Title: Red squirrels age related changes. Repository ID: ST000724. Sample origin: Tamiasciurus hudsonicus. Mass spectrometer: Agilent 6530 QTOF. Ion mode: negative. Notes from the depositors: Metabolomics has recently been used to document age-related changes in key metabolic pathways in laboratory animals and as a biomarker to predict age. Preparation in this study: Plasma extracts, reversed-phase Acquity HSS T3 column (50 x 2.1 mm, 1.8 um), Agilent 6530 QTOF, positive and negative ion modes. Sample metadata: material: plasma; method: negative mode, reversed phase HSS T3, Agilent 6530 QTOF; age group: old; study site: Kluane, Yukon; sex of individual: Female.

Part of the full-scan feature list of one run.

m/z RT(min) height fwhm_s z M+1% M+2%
675.357 21.92 2.1e3 2 - - -
269.211 21.92 1.9e3 7 - - -
510.321 21.92 1.8e3 4 1 30 -
494.114 21.92 1.6e3 4 1 36 -
440.194 21.92 1.5e3 3 - - -
153.868 21.92 1.5e3 4 - - -
857.336 21.92 1.5e3 3 1 52 65
505.136 21.92 1.4e3 3 - - -
333.218 21.92 4.8e3 6 1 20 -
507.148 21.92 4.4e3 4 - - -
531.134 21.92 4.1e3 4 1 35 17
517.115 21.92 2.4e3 4 - - -
525.131 21.92 2.1e3 4 1 31 49
534.095 21.92 2.0e3 3 1 39 75
835.347 21.92 2.0e3 4 1 70 67
697.429 21.92 1.9e3 4 - - -
828.473 21.92 1.7e3 2 1 62 -
462.181 21.92 1.4e3 3 - - -
513.175 21.93 6.3e3 4 1 26 -
271.227 21.93 4.5e3 4 1 16 -
581.163 21.93 2.1e3 5 1 31 -
575.147 21.93 1.6e3 5 - - -
369.214 21.94 3.7e3 4 1 37 -
503.142 21.94 2.3e3 5 1 49 -
619.291 21.94 2.1e3 9 - - -
349.238 21.95 5.0e3 4 1 18 -
285.244 21.95 2.3e3 4 - - -
401.255 21.95 2.1e3 4 - - -
475.307 21.96 6.8e3 3 1 30 -
429.302 21.96 6.3e3 4 1 37 -
497.289 21.96 1.8e3 4 - - -
165.895 21.96 1.6e3 11 - - -
132.942 21.97 2.2e3 5 - - -
417.229 21.97 1.6e3 2 1 30 -
180.972 21.97 1.6e3 11 - - -
205.838 21.97 1.3e3 4 - - -
441.301 21.97 1.2e3 3 - - -
498.318 21.98 2.0e3 2 - - -
896.534 21.99 3.1e3 3 1 65 -
690.276 21.99 2.9e3 4 1 30 37
622.291 22.00 7.9e3 4 1 33 40
700.305 22.00 6.5e3 4 1 39 -
768.293 22.00 2.2e3 4 - - -
317.139 22.00 1.9e3 5 - - -
768.481 22.00 1.3e3 3 - - -
758.263 22.00 1.3e3 4 - - -
650.278 22.01 7.3e3 4 1 50 18
694.288 22.01 3.4e3 4 1 41 -
712.262 22.01 1.7e3 4 1 45 -
762.276 22.01 1.6e3 5 1 46 -
718.266 22.01 1.2e3 3 - - -
129.936 22.02 4.7e3 6 - - -
385.117 22.02 3.2e3 3 - - -
361.238 22.02 2.2e3 4 - - -
179.056 22.02 2.1e3 7 - - -
161.045 22.02 1.5e3 8 - - -
899.589 22.02 1.5e3 3 1 48 -
544.267 22.03 7.4e3 3 1 31 8
314.120 22.03 7.2e3 3 1 26 -
119.036 22.03 7.1e3 6 - - -
173.926 22.03 5.2e3 7 - - -
317.212 22.03 4.8e3 3 1 22 -
466.294 22.03 2.3e3 4 - - -
379.267 22.03 2.2e3 7 - - -
598.250 22.03 2.2e3 5 - - -
279.232 22.03 1.9e3 4 - - -
328.161 22.03 1.3e3 10 - - -
393.286 22.03 1.2e3 9 - - -
151.040 22.03 1.2e3 5 - - -
594.303 22.04 6.7e3 4 1 36 -
378.270 22.04 4.7e3 5 - - -
957.596 22.04 4.5e3 3 1 57 23
602.302 22.04 3.0e3 4 - - -
163.897 22.04 3.0e3 12 - - -
674.274 22.04 2.7e3 4 1 46 -
660.262 22.04 2.5e3 5 1 55 -
128.950 22.04 2.4e3 12 - - -
576.205 22.04 2.2e3 3 1 32 -
724.304 22.04 2.1e3 4 - - -
646.291 22.04 2.1e3 4 1 36 56
285.116 22.04 2.0e3 3 - - -
953.563 22.04 1.7e3 3 - - -
718.282 22.04 1.5e3 4 1 36 -
197.022 22.04 1.4e3 4 - - -
159.946 22.04 1.4e3 5 - - -
217.950 22.04 1.3e3 4 - - -
337.238 22.04 1.2e3 3 - - -
115.956 22.04 1.2e3 9 - - -
381.261 22.05 6.5e3 5 1 23 -
662.290 22.05 1.8e3 4 - - -
215.033 22.05 1.7e3 10 - - -
110.976 22.05 1.7e3 57 - - -
680.305 22.05 1.6e3 3 1 34 -
568.268 22.06 6.6e3 3 - - -
981.599 22.06 2.9e3 3 1 57 -
438.263 22.06 2.8e3 4 - - -
248.961 22.06 2.0e3 12 - - -
600.213 22.06 2.0e3 4 - - -
584.274 22.06 1.9e3 5 1 37 -
977.568 22.06 1.9e3 2 - - -
534.240 22.06 1.5e3 3 - - -
119.908 22.07 2.5e3 11 - - -
558.240 22.07 2.3e3 3 1 44 53
279.164 22.07 2.9e3 6 1 23 -
174.955 22.08 5.1e3 7 - - -
552.329 22.08 3.7e3 4 1 32 -
242.943 22.08 1.7e3 6 - - -
407.286 22.08 1.6e3 4 - - -
192.928 22.08 1.4e3 11 - - -
389.248 22.08 1.2e3 4 - - -
309.174 22.09 4.1e3 12 - - -
389.161 22.09 2.4e3 2 1 20 -
98.939 22.09 1.8e3 12 - - -
164.925 22.09 1.5e3 5 - - -
335.221 22.10 5.5e3 2 1 25 -
622.294 22.11 6.8e3 2 - - -
700.305 22.11 5.7e3 3 1 36 -
298.247 22.11 5.4e3 3 - - -
832.569 22.11 4.2e3 2 1 59 -
624.289 22.11 2.6e3 2 - - -
690.278 22.11 2.1e3 2 - - -
768.294 22.11 2.1e3 2 - - -
333.220 22.11 2.0e3 3 - - -
357.261 22.11 2.0e3 4 - - -
636.262 22.12 6.9e3 4 1 39 -
840.511 22.12 3.8e3 3 1 45 -
269.213 22.12 3.0e3 3 1 18 -
694.289 22.12 2.7e3 3 - - -
816.573 22.12 2.3e3 3 - - -
365.232 22.12 2.0e3 5 - - -
712.259 22.12 1.4e3 2 - - -
345.244 22.12 1.4e3 4 - - -
225.185 22.12 1.3e3 4 - - -
466.297 22.12 1.3e3 3 - - -
227.202 22.12 5.5e3 3 1 16 -
401.290 22.12 3.2e3 3 1 22 -
621.365 22.12 2.8e3 3 - - -
433.238 22.12 2.6e3 2 - - -
790.527 22.12 2.1e3 2 1 53 -
281.171 22.12 1.6e3 3 - - -
566.621 22.12 1.2e3 4 - - -
213.186 22.13 3.1e3 4 1 17 -
401.150 22.13 2.6e3 3 - - -
403.144 22.13 2.2e3 4 - - -
447.192 22.13 1.8e3 3 - - -
386.196 22.14 3.9e3 3 - - -
382.183 22.14 3.0e3 3 - - -
701.447 22.14 2.7e3 2 - - -
621.505 22.14 1.8e3 3 1 42 -
842.590 22.15 4.6e3 3 1 56 -
279.230 22.15 1.9e3 6 - - -
399.186 22.15 1.9e3 4 - - -
335.233 22.16 4.6e3 7 1 26 42
528.310 22.16 3.3e3 5 - - -
479.295 22.16 3.0e3 4 - - -
591.340 22.16 2.2e3 6 - - -
967.004 22.16 1.9e3 1460 - - -
674.277 22.16 1.7e3 6 1 36 -
953.564 22.17 4.7e3 3 1 56 -
602.305 22.17 1.5e3 3 1 44 -
544.268 22.17 7.5e3 3 1 28 -
977.565 22.17 5.1e3 2 1 49 -
576.203 22.17 2.7e3 3 1 45 -
410.141 22.17 2.3e3 3 - - -
600.208 22.17 1.6e3 3 - - -
568.271 22.18 4.3e3 4 1 30 -
480.310 22.19 6.0e3 4 - - -
794.591 22.19 5.4e3 3 1 49 15
295.228 22.19 2.8e3 4 - - -
614.338 22.19 2.2e3 6 - - -
255.232 22.19 1.3e3 3 - - -
626.278 22.20 5.0e3 4 1 42 17
333.220 22.20 3.7e3 5 1 28 -
225.186 22.20 2.5e3 4 - - -
817.516 22.20 1.5e3 3 - - -
455.260 22.20 1.3e3 7 - - -
397.294 22.21 3.1e3 4 - - -
947.611 22.21 2.4e3 3 - - -
690.273 22.21 1.4e3 5 - - -
694.281 22.21 1.3e3 5 - - -
520.264 22.21 1.2e3 4 - - -
349.239 22.22 4.9e3 3 1 20 12
622.291 22.22 2.3e3 6 1 33 58
620.319 22.22 1.7e3 4 - - -
427.194 22.22 1.7e3 4 - - -
110.976 22.22 1.7e3 7 - - -
319.160 22.22 1.6e3 7 - - -
257.212 22.22 7.3e3 3 1 17 -
213.186 22.22 4.8e3 3 1 18 -
464.284 22.22 1.4e3 6 1 47 -
281.171 22.22 1.3e3 5 - - -
118.927 22.22 1.2e3 6 - - -
375.252 22.22 1.2e3 5 - - -
580.316 22.23 6.2e3 3 1 38 33
886.554 22.23 3.2e3 8 - - -
136.891 22.23 1.8e3 6 - - -
174.955 22.24 3.9e3 5 - - -
658.334 22.24 3.2e3 4 1 37 -
180.973 22.24 1.4e3 5 - - -
215.032 22.24 1.3e3 5 - - -
648.301 22.24 1.2e3 3 - - -
163.897 22.25 3.0e3 6 - - -
128.949 22.25 2.0e3 6 - - -
117.928 22.25 1.8e3 6 - - -
325.186 22.25 1.7e3 3 - - -
192.928 22.25 1.4e3 8 - - -
242.943 22.25 1.4e3 4 - - -
502.294 22.26 5.8e3 4 1 37 -
861.551 22.26 5.7e3 8 1 49 -
381.260 22.26 4.5e3 5 1 26 -
389.162 22.26 3.3e3 5 1 17 -
319.263 22.26 3.0e3 2 - - -
385.237 22.26 2.6e3 3 - - -
98.939 22.26 1.8e3 7 - - -
134.893 22.27 3.3e3 5 - - -
285.207 22.27 2.9e3 3 - - -
119.907 22.27 2.3e3 6 - - -
463.291 22.27 1.6e3 5 - - -
676.306 22.27 6.4e3 2 1 28 -
598.291 22.27 6.0e3 3 - - -
339.257 22.27 4.7e3 3 - - -
858.585 22.27 4.0e3 2 1 57 -
577.374 22.27 3.4e3 3 - - -
599.307 22.27 2.7e3 3 - - -
666.279 22.27 2.4e3 2 1 35 -
744.294 22.27 2.0e3 3 - - -
688.264 22.27 1.8e3 3 1 35 -
604.319 22.27 1.2e3 2 - - -
612.263 22.28 7.0e3 8 1 38 -
816.508 22.28 5.4e3 3 1 39 22
487.293 22.28 4.3e3 3 1 29 26
365.236 22.28 3.2e3 3 - - -
792.576 22.28 2.8e3 3 1 64 -
670.291 22.28 2.7e3 3 - - -
376.156 22.28 2.5e3 3 - - -
511.293 22.28 1.8e3 4 - - -
600.298 22.28 1.5e3 3 - - -
481.313 22.29 4.9e3 6 1 19 -
426.170 22.29 1.9e3 5 - - -
409.275 22.29 1.5e3 3 1 42 -
623.378 22.29 1.3e3 3 1 47 -
629.517 22.29 1.3e3 3 1 50 -
563.301 22.30 1.6e3 4 - - -
714.508 22.30 1.3e3 7 - - -
343.082 22.31 2.0e3 3 - - -
271.227 22.32 4.7e3 4 - - -
255.232 22.32 1.8e3 5 - - -
447.134 22.32 2.8e3 3 - - -
449.132 22.32 1.2e3 3 - - -
327.255 22.33 7.2e3 3 1 25 -
631.476 22.33 6.0e3 3 1 47 21
645.492 22.33 5.8e3 3 1 45 17
820.555 22.33 2.0e3 3 - - -
520.266 22.34 3.1e3 4 1 29 -
413.269 22.34 2.5e3 4 - - -
428.131 22.34 2.4e3 3 - - -
295.227 22.34 2.1e3 3 - - -
997.626 22.35 4.9e3 3 1 56 -
546.284 22.35 2.8e3 3 - - -
670.290 22.35 1.9e3 5 1 54 -
844.543 22.35 1.3e3 4 1 72 -
512.337 22.35 1.2e3 4 - - -
472.159 22.35 1.2e3 3 - - -
676.303 22.36 5.0e3 4 1 41 -
173.927 22.36 3.8e3 9 - - -
325.274 22.36 2.5e3 4 - - -
368.269 22.36 2.0e3 2 - - -
600.292 22.36 1.7e3 5 - - -
363.244 22.36 1.7e3 4 - - -
662.277 22.36 1.7e3 4 1 36 -
806.502 22.36 1.7e3 7 1 61 -
738.276 22.36 1.3e3 3 - - -
658.334 22.37 6.3e3 3 1 34 -
564.331 22.37 5.0e3 5 - - -
800.511 22.37 4.9e3 4 1 59 -
598.291 22.37 4.2e3 4 - - -
460.283 22.37 3.5e3 3 1 29 -
670.389 22.37 2.0e3 4 - - -
380.131 22.37 1.9e3 3 - - -
373.253 22.37 1.7e3 3 - - -
648.307 22.37 1.6e3 4 1 42 51
850.529 22.37 1.6e3 4 1 65 -
726.324 22.37 1.6e3 3 - - -
666.276 22.37 1.5e3 6 - - -
423.308 22.37 1.2e3 5 - - -
578.345 22.37 2.7e3 3 1 38 -
128.949 22.37 1.8e3 4 - - -
744.293 22.37 1.6e3 4 1 37 -
588.321 22.37 1.3e3 4 1 41 -
555.341 22.37 1.3e3 3 - - -
682.334 22.38 6.4e3 3 1 32 -
874.526 22.38 2.5e3 3 1 51 -
409.307 22.38 2.4e3 4 1 23 -
700.292 22.38 1.5e3 3 - - -
363.139 22.38 1.5e3 3 - - -
313.168 22.38 1.5e3 4 - - -
98.940 22.38 1.5e3 4 - - -
313.273 22.38 1.2e3 6 - - -
367.244 22.39 6.7e3 3 - - -
381.260 22.39 5.4e3 4 1 36 48
550.351 22.39 5.4e3 3 - - -
241.217 22.39 3.2e3 3 - - -
163.897 22.39 2.8e3 5 - - -
174.955 22.39 2.6e3 4 - - -
594.283 22.39 2.0e3 3 - - -
119.908 22.39 2.0e3 5 - - -
750.321 22.39 2.0e3 3 - - -
686.278 22.39 1.7e3 2 - - -
159.946 22.39 1.3e3 6 - - -
434.109 22.39 1.3e3 5 - - -
215.032 22.39 1.2e3 4 - - -
373.167 22.40 7.9e3 5 1 20 8
239.202 22.40 6.9e3 3 1 16 -
551.360 22.40 3.6e3 4 - - -
341.270 22.40 2.5e3 3 - - -
368.130 22.40 2.1e3 3 - - -
451.311 22.40 1.4e3 4 - - -
842.524 22.41 2.9e3 6 1 43 -
639.280 22.41 2.2e3 7 - - -
652.293 22.42 7.7e3 6 1 44 16
528.305 22.42 4.1e3 4 1 35 -
465.307 22.42 3.1e3 3 - - -
463.298 22.42 2.4e3 5 1 27 -
764.523 22.42 1.2e3 12 1 57 -
401.218 22.43 2.3e3 5 - - -
421.203 22.44 2.3e3 3 - - -
281.249 22.44 2.1e3 4 - - -
425.327 22.45 4.7e3 4 1 25 -
507.329 22.45 3.5e3 5 - - -
395.187 22.45 3.1e3 3 - - -
385.240 22.45 2.7e3 3 - - -
578.220 22.45 2.6e3 4 1 41 33
957.596 22.46 5.0e3 3 1 52 -
696.307 22.46 2.3e3 7 1 47 -
714.279 22.46 1.9e3 6 - - -
489.305 22.46 1.5e3 7 1 43 -
491.358 22.46 1.3e3 6 - - -
638.278 22.47 5.0e3 7 - - -
129.936 22.47 3.6e3 10 - - -
832.516 22.47 2.7e3 8 1 50 27
163.897 22.47 1.8e3 13 - - -
536.253 22.47 1.4e3 3 - - -
764.289 22.47 1.3e3 5 - - -
702.321 22.47 6.0e3 4 1 36 -
624.307 22.47 5.8e3 4 1 30 44
297.243 22.47 4.4e3 4 - - -
339.216 22.47 4.0e3 3 - - -
792.576 22.47 2.4e3 3 1 57 -
636.337 22.47 2.1e3 5 - - -
770.310 22.47 1.9e3 3 1 38 -
119.908 22.47 1.8e3 11 - - -
303.232 22.47 1.6e3 4 - - -
275.169 22.48 2.5e3 17 - - -
692.293 22.48 2.1e3 4 1 49 48
520.270 22.48 1.6e3 9 - - -
504.309 22.48 1.6e3 3 - - -
215.032 22.48 1.3e3 10 - - -
356.130 22.49 5.4e3 4 - - -
582.357 22.49 5.3e3 3 1 49 -
748.550 22.49 5.1e3 3 1 46 -
400.157 22.49 4.2e3 4 - - -
357.145 22.49 2.2e3 3 - - -
608.331 22.49 2.0e3 3 - - -
816.537 22.49 1.9e3 3 1 51 -
128.951 22.49 1.6e3 4 - - -
325.185 22.49 1.6e3 5 - - -
457.282 22.49 1.4e3 8 - - -
597.342 22.49 1.2e3 5 - - -
327.127 22.50 6.6e3 3 - - -
273.208 22.50 5.8e3 3 1 18 -
573.492 22.50 5.5e3 4 1 42 13
375.133 22.50 4.5e3 3 1 19 46
477.391 22.50 3.9e3 2 - - -
346.101 22.50 3.7e3 4 - - -
538.334 22.50 3.4e3 3 - - -
606.334 22.50 3.3e3 3 - - -
134.892 22.50 3.3e3 12 - - -
344.280 22.50 2.7e3 3 - - -
363.173 22.50 2.4e3 3 - - -
285.162 22.50 2.4e3 3 - - -
414.137 22.50 2.3e3 5 - - -
539.343 22.50 2.1e3 2 - - -
334.252 22.50 1.9e3 3 - - -
365.105 22.50 1.9e3 3 - - -
596.339 22.50 1.4e3 4 - - -
607.348 22.50 1.4e3 5 - - -
884.519 22.50 1.2e3 4 - - -
367.101 22.50 1.2e3 3 - - -
736.549 22.51 5.3e3 3 1 41 -
559.475 22.51 4.3e3 4 1 42 -
433.117 22.51 2.3e3 3 - - -
439.341 22.51 2.2e3 3 1 38 -
313.170 22.51 2.1e3 5 - - -
987.642 22.51 1.9e3 3 1 48 -
684.332 22.51 1.9e3 4 - - -
804.537 22.51 1.8e3 2 1 52 -
814.528 22.51 1.8e3 3 1 54 -
342.152 22.51 1.4e3 3 - - -
117.929 22.51 1.4e3 11 - - -
863.558 22.51 1.2e3 15 - - -
